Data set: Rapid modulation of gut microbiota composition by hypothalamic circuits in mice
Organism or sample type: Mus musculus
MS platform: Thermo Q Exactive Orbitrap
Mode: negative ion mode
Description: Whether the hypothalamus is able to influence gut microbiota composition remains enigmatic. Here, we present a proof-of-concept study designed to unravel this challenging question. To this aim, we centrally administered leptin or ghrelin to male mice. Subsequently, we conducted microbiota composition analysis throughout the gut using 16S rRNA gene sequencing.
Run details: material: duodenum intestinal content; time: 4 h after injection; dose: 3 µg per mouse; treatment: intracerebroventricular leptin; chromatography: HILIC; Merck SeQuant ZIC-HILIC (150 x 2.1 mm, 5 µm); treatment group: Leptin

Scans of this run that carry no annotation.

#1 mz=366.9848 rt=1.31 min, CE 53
68.996 ... 999
91.990 ... 181
112.987 ... 231
139.048 ... 63
343.258 ... 63

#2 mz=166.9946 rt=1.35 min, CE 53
65.745 ... 173
67.466 ... 173
68.996 ... 999
79.355 ... 183
79.958 ... 203
93.650 ... 208
100.287 ... 181
105.601 ... 176
118.280 ... 199
146.236 ... 183

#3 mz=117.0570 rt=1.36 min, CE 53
71.050 ... 842
117.057 ... 999

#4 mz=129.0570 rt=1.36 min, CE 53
84.944 ... 145
91.991 ... 107
112.011 ... 106
129.057 ... 999

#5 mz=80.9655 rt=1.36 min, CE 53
80.966 ... 999

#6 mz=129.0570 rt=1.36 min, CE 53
69.035 ... 359
69.038 ... 60
85.067 ... 999
91.990 ... 84

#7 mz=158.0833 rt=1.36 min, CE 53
74.025 ... 999
88.041 ... 181
114.094 ... 103
116.073 ... 377
158.084 ... 346

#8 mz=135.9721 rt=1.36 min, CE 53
79.958 ... 56
80.966 ... 476
91.991 ... 55
96.861 ... 42
135.972 ... 999

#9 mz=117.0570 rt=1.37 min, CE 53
58.673 ... 213
66.010 ... 325
71.050 ... 469
72.054 ... 999

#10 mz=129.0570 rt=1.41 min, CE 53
60.033 ... 540
69.901 ... 595
91.989 ... 741
91.994 ... 999
106.928 ... 760

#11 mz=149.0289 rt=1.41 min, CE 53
53.908 ... 282
91.990 ... 455
103.041 ... 999
149.029 ... 665

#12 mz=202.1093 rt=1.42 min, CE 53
91.990 ... 162
110.922 ... 202
132.845 ... 211
158.120 ... 183
202.110 ... 999

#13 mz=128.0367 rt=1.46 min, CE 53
55.651 ... 124
78.778 ... 152
91.990 ... 593
94.660 ... 166
102.748 ... 160
107.104 ... 159
128.037 ... 999

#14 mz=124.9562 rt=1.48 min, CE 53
79.958 ... 125
96.961 ... 999

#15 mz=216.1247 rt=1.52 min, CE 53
65.020 ... 426
72.014 ... 486
74.025 ... 999
108.047 ... 834

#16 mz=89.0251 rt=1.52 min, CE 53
71.014 ... 30
87.010 ... 21
89.025 ... 999

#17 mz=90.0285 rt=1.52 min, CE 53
72.018 ... 36
88.013 ... 17
90.029 ... 999

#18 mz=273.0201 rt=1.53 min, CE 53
68.996 ... 999
89.025 ... 278
112.987 ... 208

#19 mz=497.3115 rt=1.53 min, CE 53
79.958 ... 52
89.025 ... 999
96.961 ... 83
407.283 ... 118
497.311 ... 94

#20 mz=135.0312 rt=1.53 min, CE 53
89.025 ... 999

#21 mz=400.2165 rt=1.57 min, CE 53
79.958 ... 999
91.992 ... 48
124.009 ... 515
400.220 ... 125

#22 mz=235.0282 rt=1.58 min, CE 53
76.970 ... 999
79.958 ... 83
91.991 ... 182
94.982 ... 638
130.982 ... 330
144.998 ... 366
148.993 ... 278
163.008 ... 309
235.029 ... 320

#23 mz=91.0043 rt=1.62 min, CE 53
66.926 ... 999
67.394 ... 921
68.859 ... 977

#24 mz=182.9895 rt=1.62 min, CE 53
68.996 ... 999
112.987 ... 249

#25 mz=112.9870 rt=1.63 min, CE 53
68.996 ... 999

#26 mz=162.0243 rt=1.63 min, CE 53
50.038 ... 109
73.932 ... 159
86.969 ... 154
91.992 ... 999
134.171 ... 153

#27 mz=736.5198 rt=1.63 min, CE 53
79.958 ... 999
80.966 ... 129
106.982 ... 86
124.009 ... 43
736.522 ... 493

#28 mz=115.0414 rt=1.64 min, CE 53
51.375 ... 273
54.374 ... 297
54.811 ... 315
56.086 ... 290
70.782 ... 303
72.922 ... 276
75.163 ... 316
91.990 ... 999

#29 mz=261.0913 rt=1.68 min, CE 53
74.025 ... 758
79.958 ... 306
108.023 ... 258
121.031 ... 193
149.026 ... 507
166.028 ... 999
181.052 ... 617
220.992 ... 130
250.760 ... 144

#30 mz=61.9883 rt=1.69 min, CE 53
61.988 ... 999

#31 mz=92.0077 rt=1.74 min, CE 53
58.313 ... 852
60.818 ... 780
77.390 ... 771
78.620 ... 999

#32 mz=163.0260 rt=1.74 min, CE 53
55.894 ... 358
62.983 ... 404
91.989 ... 999
91.994 ... 621
108.937 ... 556

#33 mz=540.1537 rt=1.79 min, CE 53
79.958 ... 999
91.989 ... 385
96.961 ... 939
119.052 ... 321
120.055 ... 481
121.031 ... 559
268.906 ... 497
395.666 ... 370
446.315 ... 348
465.096 ... 409

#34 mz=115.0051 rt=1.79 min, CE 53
71.014 ... 999
91.989 ... 43
115.005 ... 124

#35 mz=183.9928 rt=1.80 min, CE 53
58.033 ... 67
59.910 ... 67
68.996 ... 999
69.999 ... 556
73.883 ... 62
73.923 ... 75
112.987 ... 118
113.990 ... 190
150.893 ... 84

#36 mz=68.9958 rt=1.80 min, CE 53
51.908 ... 894
53.096 ... 760
59.089 ... 839
65.342 ... 999

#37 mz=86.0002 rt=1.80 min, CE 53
57.393 ... 62
86.000 ... 999

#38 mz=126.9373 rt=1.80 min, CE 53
82.947 ... 999
88.060 ... 104
91.992 ... 340

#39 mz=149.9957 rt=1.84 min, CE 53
50.920 ... 139
56.080 ... 145
57.013 ... 169
57.980 ... 197
106.006 ... 326
149.996 ... 999

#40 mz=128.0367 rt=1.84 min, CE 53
58.740 ... 187
63.857 ... 171
66.224 ... 155
73.085 ... 153
74.062 ... 163
78.414 ... 140
128.037 ... 999

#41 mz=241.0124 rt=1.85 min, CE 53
53.003 ... 408
79.953 ... 447
82.030 ... 536
91.992 ... 999
118.881 ... 443
196.077 ... 481
222.273 ... 453

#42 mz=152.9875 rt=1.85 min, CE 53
75.912 ... 90
79.958 ... 999
80.966 ... 267
91.989 ... 135
91.994 ... 97
96.961 ... 370
152.988 ... 147

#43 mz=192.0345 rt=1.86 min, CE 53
54.044 ... 204
84.086 ... 232
91.993 ... 999
96.009 ... 223
179.912 ... 237

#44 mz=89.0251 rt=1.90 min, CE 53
54.975 ... 6
71.014 ... 32
87.010 ... 16
89.025 ... 999

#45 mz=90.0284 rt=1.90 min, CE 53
51.547 ... 75
52.403 ... 75
53.654 ... 61
57.540 ... 63
66.563 ... 79
72.330 ... 65
75.110 ... 69
90.029 ... 999

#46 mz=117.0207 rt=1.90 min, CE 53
73.030 ... 362
74.033 ... 999
100.013 ... 114

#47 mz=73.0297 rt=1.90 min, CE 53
73.030 ... 999
73.523 ... 12

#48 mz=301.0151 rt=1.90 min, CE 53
68.996 ... 142
73.030 ... 999
99.010 ... 72
117.021 ... 457

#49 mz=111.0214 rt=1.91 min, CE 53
56.062 ... 17
60.913 ... 20
79.958 ... 24
85.950 ... 22
91.991 ... 34
111.022 ... 999

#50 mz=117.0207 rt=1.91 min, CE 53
73.030 ... 999
74.033 ... 76
75.034 ... 902
99.010 ... 41
101.014 ... 102

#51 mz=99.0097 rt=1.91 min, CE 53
55.019 ... 182
56.926 ... 85
57.976 ... 104
71.014 ... 103
85.938 ... 98
91.992 ... 251
99.010 ... 999

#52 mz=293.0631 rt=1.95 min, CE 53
79.958 ... 999
80.966 ... 120
91.991 ... 132
124.009 ... 113
149.063 ... 65
158.103 ... 55
165.876 ... 51
169.045 ... 60

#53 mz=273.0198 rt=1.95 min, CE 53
68.996 ... 999
89.025 ... 303
91.988 ... 57
91.993 ... 63
112.987 ... 236
235.738 ... 42

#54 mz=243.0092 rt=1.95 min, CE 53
57.976 ... 426
91.991 ... 999
120.961 ... 351
142.067 ... 304
235.813 ... 312

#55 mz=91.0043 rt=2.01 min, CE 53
58.376 ... 790
58.630 ... 999
58.891 ... 778
60.313 ... 857
64.034 ... 901
80.525 ... 950

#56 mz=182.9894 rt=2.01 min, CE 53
68.996 ... 999
112.987 ... 244

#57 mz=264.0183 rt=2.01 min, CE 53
57.976 ... 999

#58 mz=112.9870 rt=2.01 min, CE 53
68.996 ... 999
112.987 ... 41

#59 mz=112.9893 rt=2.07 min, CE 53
68.996 ... 999
112.987 ... 42

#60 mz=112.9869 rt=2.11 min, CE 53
68.996 ... 999
112.987 ... 41
